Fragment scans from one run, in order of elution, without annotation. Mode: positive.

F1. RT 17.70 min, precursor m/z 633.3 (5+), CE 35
m/z                 Relative intensity
---------------------------------------
746.5               100
717.8               73
597.5               34
621.1               19
742.1               17
593.8               15
610.7               13
745.2               13
596.7               11
769.8               10
614.5               10
763.2               9
749.2               9
599.6               9
718.9               8
713.7               8
603.6               8
612.6               7

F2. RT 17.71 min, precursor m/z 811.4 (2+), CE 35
m/z                 Relative intensity
---------------------------------------
737.0               100
736.3               84
679.7               55
680.4               54
666.0               36
1164.5              33
722.6               31
788.0               26
1165.5              22
681.0               17
1065.4              16
1221.5              15
1222.5              14
793.0               11
994.3               10
727.7               10
1066.4              10
793.7               8

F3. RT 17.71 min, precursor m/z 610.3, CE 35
m/z                 Relative intensity
---------------------------------------
448.2               100
397.2               98
577.2               24
398.2               24
449.2               24
195.1               16
365.2               14
436.2               12
368.1               12
236.2               10
578.2               8
366.3               5
224.1               3
174.2               3
434.2               3
380.0               3
369.2               3
336.2               3

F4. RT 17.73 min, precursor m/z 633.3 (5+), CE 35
m/z                 Relative intensity
---------------------------------------
746.6               100
718.0               74
597.5               34
594.0               21
596.8               17
621.1               17
610.7               15
713.6               14
742.3               13
745.4               11
737.7               10
741.1               9
720.8               9
617.5               9
730.5               9
619.4               9
769.7               9
734.2               8

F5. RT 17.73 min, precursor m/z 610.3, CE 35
m/z                 Relative intensity
---------------------------------------
397.2               100
448.1               99
577.2               25
449.2               24
398.2               23
195.1               16
436.1               14
365.2               14
368.1               12
236.2               9
578.2               9
366.2               5
434.2               3
592.2               3
174.1               3
380.2               3
369.3               3
224.1               3

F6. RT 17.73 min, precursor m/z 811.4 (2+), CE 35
m/z                 Relative intensity
---------------------------------------
680.1               100
737.0               89
736.3               85
666.0               30
1164.4              27
788.2               23
722.6               22
1165.4              20
681.0               18
1222.5              13
1221.5              12
723.5               11
1065.4              10
793.2               10
728.0               8
1066.4              8
994.3               7
1166.4              7

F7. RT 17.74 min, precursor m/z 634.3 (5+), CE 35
m/z                 Relative intensity
---------------------------------------
746.8               100
718.0               74
597.6               49
745.9               16
619.5               15
621.2               15
713.4               15
742.0               13
610.8               11
742.7               11
594.0               9
603.7               9
763.5               8
720.6               8
593.3               8
606.9               8
769.6               7
615.6               7

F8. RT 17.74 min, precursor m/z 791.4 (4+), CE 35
m/z                 Relative intensity
---------------------------------------
746.7               100
758.5               91
956.7               90
974.0               75
754.2               67
763.2               60
745.7               51
742.4               47
967.9               46
717.7               44
741.7               35
994.9               35
726.4               34
730.0               34
776.2               32
992.9               30
614.7               30
774.0               28

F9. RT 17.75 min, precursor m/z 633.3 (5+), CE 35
m/z                 Relative intensity
---------------------------------------
746.5               100
717.9               73
597.4               39
720.4               17
745.9               16
713.4               15
742.0               14
606.7               12
620.9               12
593.9               11
762.9               11
615.9               10
610.8               10
769.7               10
614.7               9
617.6               9
758.8               9
619.7               9

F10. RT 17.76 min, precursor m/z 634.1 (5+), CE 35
m/z                 Relative intensity
---------------------------------------
718.1               100
746.9               87
597.7               57
746.2               45
745.6               24
594.2               22
621.0               20
742.3               19
607.1               17
713.4               16
597.1               15
617.7               13
763.0               12
603.5               12
611.2               12
619.7               11
730.3               11
714.0               10

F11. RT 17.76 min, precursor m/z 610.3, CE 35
m/z                 Relative intensity
---------------------------------------
448.2               100
397.2               98
449.2               26
577.3               22
398.2               21
195.1               18
436.1               14
365.3               14
368.1               11
578.3               10
236.2               9
366.3               5
336.2               3
592.2               3
434.3               3
174.1               3
224.1               3
591.2               2

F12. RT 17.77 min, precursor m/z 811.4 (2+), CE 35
m/z                 Relative intensity
---------------------------------------
736.6               100
679.7               41
680.3               28
666.1               25
1164.5              22
722.6               17
737.5               17
788.1               16
1165.5              16
1221.5              11
1065.4              10
681.0               10
793.1               10
1222.5              8
1066.4              7
994.3               6
1166.5              6
727.6               5

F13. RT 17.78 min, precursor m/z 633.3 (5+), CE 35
m/z                 Relative intensity
---------------------------------------
746.6               100
717.9               95
597.6               34
713.5               18
745.9               17
596.7               16
620.9               15
745.0               14
606.9               13
619.8               13
584.8               12
738.9               12
610.9               11
730.7               11
742.1               11
720.8               11
617.7               11
763.3               11

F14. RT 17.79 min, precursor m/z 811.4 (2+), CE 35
m/z                 Relative intensity
---------------------------------------
737.0               100
680.5               69
736.3               67
679.7               54
666.0               31
1164.4              30
722.6               26
788.1               25
1165.4              23
1221.5              15
728.1               12
1222.5              12
1065.4              12
793.7               9
1066.4              9
793.0               8
994.4               8
667.0               7

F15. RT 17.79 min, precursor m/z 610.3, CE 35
m/z                 Relative intensity
---------------------------------------
448.2               100
397.2               93
398.2               23
577.2               22
449.2               20
195.1               17
365.2               16
368.1               12
436.1               12
578.3               9
236.2               8
366.2               5
434.2               4
174.2               3
437.2               3
224.2               2
348.2               2
592.3               2

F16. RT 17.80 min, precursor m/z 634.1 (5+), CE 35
m/z                 Relative intensity
---------------------------------------
746.7               100
718.2               63
597.4               46
717.6               29
619.7               13
742.4               13
621.0               12
593.8               12
713.6               11
745.7               11
738.7               10
607.4               10
617.6               9
720.9               9
598.5               8
599.7               8
610.7               8
749.4               7

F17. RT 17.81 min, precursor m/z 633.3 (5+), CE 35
m/z                 Relative intensity
---------------------------------------
746.5               100
717.9               98
597.4               58
713.4               28
621.1               26
745.8               22
596.0               20
617.5               18
614.3               18
607.3               15
742.0               15
610.7               12
612.2               12
619.3               10
769.6               10
594.2               9
599.7               8
593.5               8

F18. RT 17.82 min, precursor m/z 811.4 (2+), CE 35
m/z                 Relative intensity
---------------------------------------
736.7               100
680.1               71
737.5               30
681.0               26
666.1               23
1165.5              23
788.2               21
723.0               20
1222.5              15
1164.4              12
1166.5              11
793.2               9
1066.4              7
1221.5              7
727.7               6
722.3               6
995.4               6
794.0               6

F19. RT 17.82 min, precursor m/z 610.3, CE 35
m/z                 Relative intensity
---------------------------------------
448.1               100
397.2               91
577.2               23
398.2               21
449.2               21
195.1               16
365.2               14
436.1               13
368.2               12
236.2               8
578.3               7
366.3               5
174.2               3
592.3               3
434.2               3
437.2               2
369.3               2
591.2               2

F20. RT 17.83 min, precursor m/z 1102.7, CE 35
m/z                 Relative intensity
---------------------------------------
666.2               100
665.2               82
1084.7              37
1044.3              26
648.3               23
647.2               19
486.2               19
892.4               16
485.2               13
608.4               11
893.4               8
339.1               8
607.2               8
504.3               7
391.3               7
487.1               7
1084.0              6
505.4               5

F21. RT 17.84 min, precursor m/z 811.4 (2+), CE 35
m/z                 Relative intensity
---------------------------------------
736.6               100
680.1               67
666.1               24
1164.5              20
737.5               18
722.6               18
1165.5              13
681.0               11
788.6               11
1065.4              10
1221.5              9
1222.5              9
793.0               8
787.8               7
1166.5              6
793.9               6
1066.4              6
667.0               5

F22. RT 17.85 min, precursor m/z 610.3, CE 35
m/z                 Relative intensity
---------------------------------------
397.2               100
448.2               97
577.2               28
449.2               26
398.2               24
195.1               18
365.2               13
368.1               13
436.2               12
236.1               10
578.3               9
366.3               5
592.2               4
174.1               4
224.1               3
336.3               3
437.2               3
434.3               2

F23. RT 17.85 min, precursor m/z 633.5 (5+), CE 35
m/z                 Relative intensity
---------------------------------------
746.5               100
717.8               81
597.4               37
610.7               18
593.9               16
617.5               14
620.9               12
713.4               12
741.8               12
607.1               11
737.8               11
603.5               9
730.5               9
596.5               9
769.6               8
720.6               8
763.2               8
745.1               7

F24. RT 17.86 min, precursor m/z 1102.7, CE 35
m/z                 Relative intensity
---------------------------------------
666.2               100
665.2               64
1084.5              40
1044.4              32
648.3               24
647.3               18
486.3               16
485.3               14
892.5               10
607.2               10
504.2               9
487.2               9
608.4               6
989.2               6
745.9               5
391.3               5
339.2               4
834.4               4

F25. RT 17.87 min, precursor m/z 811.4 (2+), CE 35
m/z                 Relative intensity
---------------------------------------
736.6               100
680.0               66
666.0               24
737.5               21
680.9               18
1164.5              18
788.5               15
1165.5              13
723.1               13
1222.4              10
1221.6              10
1065.3              9
722.4               7
727.7               6
787.7               6
793.3               5
1066.4              5
994.4               5

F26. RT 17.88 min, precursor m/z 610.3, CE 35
m/z                 Relative intensity
---------------------------------------
397.2               100
448.2               99
577.2               23
398.2               23
449.2               22
195.1               18
365.3               16
436.1               15
368.1               12
236.2               10
578.2               8
366.2               5
174.2               3
592.2               3
434.3               3
437.2               3
591.3               3
369.2               3

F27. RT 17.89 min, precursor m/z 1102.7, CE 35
m/z                 Relative intensity
---------------------------------------
666.3               100
665.2               65
1084.4              28
1044.4              22
486.2               22
648.3               21
647.3               15
485.2               12
607.2               10
893.3               9
892.3               9
608.3               8
874.3               8
971.5               7
487.3               6
504.1               6
637.3               6
514.0               5

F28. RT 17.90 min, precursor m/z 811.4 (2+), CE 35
m/z                 Relative intensity
---------------------------------------
736.6               100
680.1               72
737.4               25
1165.4              18
1164.4              18
666.5               16
723.1               15
681.0               12
665.8               11
788.5               11
1221.5              10
722.3               9
793.1               8
1066.5              8
1065.5              8
1222.5              7
787.7               6
727.7               5

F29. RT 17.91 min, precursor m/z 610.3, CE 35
m/z                 Relative intensity
---------------------------------------
448.2               100
397.2               96
398.3               27
577.2               23
449.3               23
195.1               20
365.2               14
436.2               13
368.2               12
578.3               10
236.1               10
366.2               5
224.2               4
592.2               4
591.3               3
437.2               3
192.2               3
369.2               2

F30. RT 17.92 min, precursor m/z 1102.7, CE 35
m/z                 Relative intensity
---------------------------------------
666.3               100
665.2               56
1084.5              36
486.2               25
648.2               23
1044.4              21
485.3               13
647.3               11
339.1               9
607.2               8
892.4               8
608.3               8
893.3               7
487.2               7
874.6               5
1043.8              4
971.4               4
505.3               4

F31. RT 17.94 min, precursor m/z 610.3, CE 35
m/z                 Relative intensity
---------------------------------------
448.2               100
397.2               99
577.2               24
398.3               23
449.2               22
195.1               17
365.2               14
436.1               13
368.1               13
236.1               10
578.3               7
366.3               4
592.2               4
369.3               3
437.3               3
224.2               3
174.1               3
336.3               3

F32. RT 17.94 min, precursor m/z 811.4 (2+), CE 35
m/z                 Relative intensity
---------------------------------------
736.6               100
680.0               56
1164.5              19
737.4               15
666.5               15
681.0               14
788.1               14
1165.5              13
665.7               12
723.0               10
1221.5              9
722.3               9
1065.3              9
1222.4              9
793.1               7
727.7               5
1166.5              5
1066.4              5

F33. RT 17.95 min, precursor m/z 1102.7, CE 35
m/z                 Relative intensity
---------------------------------------
666.2               100
665.2               67
1084.5              38
1044.4              23
648.3               19
647.2               16
486.2               15
485.3               15
608.3               10
487.2               8
339.2               8
892.5               7
893.5               6
745.5               6
607.2               6
835.4               5
1043.4              4
504.1               4

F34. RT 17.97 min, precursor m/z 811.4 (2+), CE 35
m/z                 Relative intensity
---------------------------------------
736.6               100
680.1               64
666.2               26
722.7               18
737.5               17
680.9               17
1165.5              17
1164.5              16
788.2               13
1066.4              10
1222.4              9
1221.5              8
793.6               8
1065.3              7
666.9               6
723.5               6
1166.6              5
789.0               5

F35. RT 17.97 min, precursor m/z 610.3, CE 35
m/z                 Relative intensity
---------------------------------------
448.2               100
397.2               93
577.2               23
398.3               23
449.2               22
195.1               18
365.2               13
436.2               12
236.2               10
368.2               10
578.3               8
366.2               5
174.3               4
224.1               3
592.2               3
434.2               3
192.1               3
348.3               2

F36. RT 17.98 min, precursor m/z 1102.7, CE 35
m/z                 Relative intensity
---------------------------------------
666.3               100
665.3               84
1084.5              45
648.3               31
1044.2              28
485.5               23
647.3               22
486.3               19
892.5               11
607.3               10
505.3               10
608.2               7
893.4               7
339.2               7
487.1               6
989.5               5
504.3               5
1044.8              5

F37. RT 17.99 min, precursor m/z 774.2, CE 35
m/z                 Relative intensity
---------------------------------------
694.2               100
308.2               45
756.9               33
733.4               26
641.4               18
660.0               17
576.4               17
743.3               12
299.3               12
683.5               10
479.4               10
658.3               10
736.9               9
293.2               9
345.0               7
612.2               7
532.2               7
476.0               7

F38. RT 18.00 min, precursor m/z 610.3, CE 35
m/z                 Relative intensity
---------------------------------------
397.2               100
448.2               99
577.2               25
398.2               24
449.2               24
195.1               15
368.2               12
436.2               12
365.3               12
236.1               10
578.2               8
366.3               5
336.2               3
174.2               3
592.4               3
434.2               3
224.2               3
369.2               3

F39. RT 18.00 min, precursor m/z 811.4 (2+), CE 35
m/z                 Relative intensity
---------------------------------------
736.6               100
680.0               77
666.1               27
1164.5              19
722.6               17
1165.5              16
788.1               15
737.5               15
680.9               11
1221.5              10
1065.4              9
1222.5              9
727.6               7
793.2               7
1066.4              6
994.5               6
1166.5              4
723.5               4

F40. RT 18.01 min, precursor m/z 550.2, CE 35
m/z                 Relative intensity
---------------------------------------
516.1               100
482.6               90
521.0               81
524.5               68
502.7               65
510.2               61
401.0               57
387.9               56
443.4               56
221.0               54
511.2               51
436.0               51
240.3               40
187.2               36
256.0               33
303.3               33
392.1               31
317.2               30

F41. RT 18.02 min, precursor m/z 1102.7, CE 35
m/z                 Relative intensity
---------------------------------------
666.2               100
665.2               65
648.3               28
1044.4              26
1084.7              24
647.2               23
486.2               19
607.2               14
608.2               14
485.2               12
1084.1              12
893.3               10
339.1               9
892.3               9
504.2               7
971.5               7
487.2               6
514.3               5

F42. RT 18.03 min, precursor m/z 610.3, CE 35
m/z                 Relative intensity
---------------------------------------
448.1               100
397.2               98
398.2               26
577.2               26
449.2               22
195.1               19
365.2               14
368.1               11
436.2               11
236.2               9
578.2               8
366.2               5
434.2               3
592.2               3
336.1               3
224.2               3
437.2               3
174.2               3

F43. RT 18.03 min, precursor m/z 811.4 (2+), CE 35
m/z                 Relative intensity
---------------------------------------
736.5               100
680.0               59
1164.5              22
737.4               19
680.9               15
666.6               12
1165.5              12
665.7               12
787.8               10
722.4               10
723.1               10
1221.4              10
1065.4              9
793.6               8
788.4               8
1222.4              8
1066.4              6
727.6               6

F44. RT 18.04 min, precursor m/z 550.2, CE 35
m/z                 Relative intensity
---------------------------------------
515.7               100
538.0               58
525.5               49
516.3               41
492.6               35
388.3               35
381.7               28
421.1               24
446.9               24
195.2               22
490.0               22
320.3               21
424.3               20
474.2               20
258.7               18
389.3               18
418.2               17
239.0               16

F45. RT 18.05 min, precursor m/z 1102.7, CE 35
m/z                 Relative intensity
---------------------------------------
666.4               100
665.3               77
1084.5              41
1044.4              34
648.2               29
486.2               24
647.3               22
485.3               21
608.2               11
607.2               10
893.5               9
339.2               9
487.1               7
892.4               6
989.6               6
746.1               5
891.6               5
637.4               5

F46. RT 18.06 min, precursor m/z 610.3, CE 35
m/z                 Relative intensity
---------------------------------------
448.2               100
397.3               96
577.2               22
398.2               22
449.2               21
195.1               16
365.2               15
368.2               11
436.2               10
236.1               9
578.3               9
366.3               5
174.2               4
592.2               4
348.2               3
434.1               3
336.2               2
224.2               2

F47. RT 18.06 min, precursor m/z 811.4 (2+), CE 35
m/z                 Relative intensity
---------------------------------------
736.6               100
680.0               76
737.4               28
666.1               22
1165.5              19
722.9               17
1164.5              17
680.9               17
1065.4              11
788.4               11
1221.5              9
1222.5              8
1066.3              8
722.3               7
787.7               6
793.1               6
727.6               6
1166.5              4

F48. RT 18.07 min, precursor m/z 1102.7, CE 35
m/z                 Relative intensity
---------------------------------------
666.3               100
665.2               77
1084.7              35
647.5               31
648.4               27
1044.3              26
486.2               17
485.5               16
1084.1              13
339.2               10
607.2               9
893.1               9
504.2               8
892.2               8
608.3               8
989.5               7
835.2               6
1043.5              6

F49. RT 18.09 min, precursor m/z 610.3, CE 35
m/z                 Relative intensity
---------------------------------------
448.2               100
397.2               98
577.2               25
398.2               23
449.3               21
195.1               20
365.2               14
368.2               12
436.1               11
236.1               9
578.3               9
366.2               6
174.2               3
224.3               3
592.3               3
434.3               3
437.1               2
336.2               2

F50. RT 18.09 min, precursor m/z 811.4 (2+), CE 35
m/z                 Relative intensity
---------------------------------------
736.6               100
680.0               76
666.1               29
737.4               24
1164.4              23
722.6               22
1165.5              19
788.1               18
680.9               18
1221.4              11
1065.4              10
1222.5              10
1066.4              8
793.5               8
727.6               6
723.5               6
667.0               5
994.3               5

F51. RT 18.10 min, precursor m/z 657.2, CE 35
m/z                 Relative intensity
---------------------------------------
333.1               100
494.9               38
318.1               3

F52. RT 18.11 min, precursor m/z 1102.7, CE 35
m/z                 Relative intensity
---------------------------------------
666.2               100
665.2               75
1084.5              53
647.3               29
1044.4              28
648.3               26
486.2               17
485.2               16
608.4               14
989.5               9
339.1               9
892.3               9
893.3               8
607.2               7
971.4               7
599.4               5
860.4               5
487.1               5

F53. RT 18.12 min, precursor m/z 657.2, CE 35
m/z                 Relative intensity
---------------------------------------
333.1               100
494.9               37
318.1               3

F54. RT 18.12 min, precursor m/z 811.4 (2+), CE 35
m/z                 Relative intensity
---------------------------------------
736.6               100
680.1               68
666.0               24
1164.5              21
722.6               18
788.0               16
1165.5              15
737.4               14
680.8               11
1221.5              9
793.1               9
1222.5              9
1065.4              8
727.9               6
994.3               6
788.9               5
794.0               5
723.6               5

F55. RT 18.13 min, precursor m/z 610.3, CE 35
m/z                 Relative intensity
---------------------------------------
448.2               100
397.3               97
449.2               26
398.3               23
577.2               23
195.1               17
365.2               14
436.2               13
368.2               11
578.3               9
236.2               9
366.2               5
592.2               4
224.2               3
434.2               3
174.2               3
437.2               3
369.2               2

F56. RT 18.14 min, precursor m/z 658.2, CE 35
m/z                 Relative intensity
---------------------------------------
334.1               100
333.1               83
496.0               51
495.0               21
318.0               4
319.1               2

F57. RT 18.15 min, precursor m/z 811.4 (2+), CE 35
m/z                 Relative intensity
---------------------------------------
737.0               100
736.2               63
680.5               56
679.8               49
722.6               30
666.1               28
1164.4              26
788.1               26
1165.4              23
1065.4              13
1221.5              13
793.0               11
1222.5              11
728.0               10
1066.4              8
1166.5              7
788.9               6
308.3               6

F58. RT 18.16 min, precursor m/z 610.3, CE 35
m/z                 Relative intensity
---------------------------------------
448.2               100
397.2               98
398.2               26
449.3               26
577.2               25
195.1               17
436.0               14
365.3               13
578.3               11
368.2               10
236.2               10
366.3               6
592.3               3
437.2               3
224.2               3
174.1               3
336.3               3
434.3               3

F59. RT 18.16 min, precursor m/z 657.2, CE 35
m/z                 Relative intensity
---------------------------------------
333.1               100
494.9               35
318.0               3

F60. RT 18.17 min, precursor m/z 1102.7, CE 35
m/z                 Relative intensity
---------------------------------------
666.3               100
665.2               62
1084.5              37
1044.4              30
648.3               27
647.4               22
486.2               20
485.2               19
339.2               10
607.2               10
892.5               10
608.2               9
487.2               8
1043.7              7
893.5               6
505.3               6
989.5               6
875.3               5

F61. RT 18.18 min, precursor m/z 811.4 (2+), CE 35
m/z                 Relative intensity
---------------------------------------
680.1               100
737.0               95
736.3               76
666.1               36
722.6               27
1164.5              26
788.2               24
1165.5              22
681.0               17
1221.5              17
1222.5              15
1065.4              11
793.6               10
727.7               9
1066.4              8
994.4               7
1166.5              6
308.3               6

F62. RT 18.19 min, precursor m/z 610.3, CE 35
m/z                 Relative intensity
---------------------------------------
448.2               100
397.2               99
577.2               24
398.2               24
449.2               22
195.1               16
365.3               13
368.1               12
436.2               11
236.2               9
578.2               8
366.3               5
592.2               4
336.2               3
434.2               3
174.1               3
224.2               3
413.2               2

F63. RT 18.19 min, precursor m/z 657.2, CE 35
m/z                 Relative intensity
---------------------------------------
333.1               100
495.0               35
318.0               4
481.2               4
460.2               2
644.3               2

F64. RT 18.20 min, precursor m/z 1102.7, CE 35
m/z                 Relative intensity
---------------------------------------
666.2               100
665.2               77
1084.6              34
1044.4              29
647.3               21
648.3               17
486.3               16
607.3               11
485.3               11
608.4               10
971.3               8
893.4               7
1083.8              7
504.3               6
1043.6              5
989.4               5
487.2               5
746.4               5

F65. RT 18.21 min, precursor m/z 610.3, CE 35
m/z                 Relative intensity
---------------------------------------
448.2               100
397.2               100
398.2               27
577.2               26
449.2               26
195.1               18
365.2               16
436.2               13
368.2               11
236.2               10
578.4               10
366.2               7
592.2               4
434.3               3
224.2               3
192.2               3
174.1               3
336.3               2

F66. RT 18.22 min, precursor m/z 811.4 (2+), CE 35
m/z                 Relative intensity
---------------------------------------
736.6               100
680.0               74
666.0               25
1164.4              20
737.4               16
788.1               15
1165.4              14
1221.5              13
722.4               12
681.0               12
723.0               11
1065.3              10
1222.5              8
1066.5              7
793.1               7
727.6               7
794.0               7
1166.4              5

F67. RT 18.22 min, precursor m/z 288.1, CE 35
m/z                 Relative intensity
---------------------------------------
177.2               100
112.2               96
270.1               49
95.1                48
138.1               44
145.2               3

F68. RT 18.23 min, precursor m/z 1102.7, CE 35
m/z                 Relative intensity
---------------------------------------
666.2               100
665.1               57
1084.4              37
648.3               26
1044.4              21
647.2               18
486.2               15
485.2               14
608.4               11
339.2               10
892.4               8
607.4               7
989.4               7
487.2               7
971.4               5
505.3               4
893.3               4
504.2               4

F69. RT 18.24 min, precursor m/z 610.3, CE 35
m/z                 Relative intensity
---------------------------------------
448.2               100
397.3               98
398.2               25
577.2               22
449.3               22
195.2               19
365.2               14
436.1               13
368.2               11
236.2               9
578.3               7
366.3               5
434.2               4
174.1               4
592.3               3
336.2               3
224.2               3
591.3               3

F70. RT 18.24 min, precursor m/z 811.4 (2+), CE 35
m/z                 Relative intensity
---------------------------------------
736.6               100
680.4               47
679.8               33
666.1               20
737.5               16
1164.5              16
722.6               16
788.1               15
1165.5              15
1221.5              9
1065.5              7
793.1               7
1066.5              7
1222.5              7
666.9               6
727.7               5
1166.5              5
994.4               4

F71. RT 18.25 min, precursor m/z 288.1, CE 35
m/z                 Relative intensity
---------------------------------------
112.1               100
177.0               99
270.1               49
95.1                47
138.1               43
145.2               3
83.2                1

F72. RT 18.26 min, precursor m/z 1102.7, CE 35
m/z                 Relative intensity
---------------------------------------
666.3               100
665.3               99
1084.5              42
486.2               35
648.3               29
1044.3              23
647.2               20
485.3               14
1043.6              9
339.2               9
607.3               8
834.2               7
892.8               7
633.4               7
487.3               7
860.2               6
504.1               6
598.4               6

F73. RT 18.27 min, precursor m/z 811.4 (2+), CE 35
m/z                 Relative intensity
---------------------------------------
736.6               100
680.1               85
666.1               25
722.6               21
1164.4              19
1165.5              18
737.5               16
680.8               14
788.1               14
1065.3              10
1221.5              10
1222.4              10
793.1               6
788.9               6
1066.3              6
727.7               6
994.5               5
723.4               5

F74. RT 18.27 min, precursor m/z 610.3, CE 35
m/z                 Relative intensity
---------------------------------------
448.2               100
397.2               95
398.2               25
577.2               23
449.2               21
195.2               17
436.2               13
365.2               13
368.1               11
236.2               9
578.2               8
366.1               4
174.2               3
592.3               3
224.2               3
336.2               3
369.3               2
434.1               2

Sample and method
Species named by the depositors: Spinacia oleracea
MS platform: LTQ-FT (Thermo Fisher Scientific)
Run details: treatment: normal film; cultivar: Wasesaradaakari; tissue: leaf; organism: Spinacia oleracea
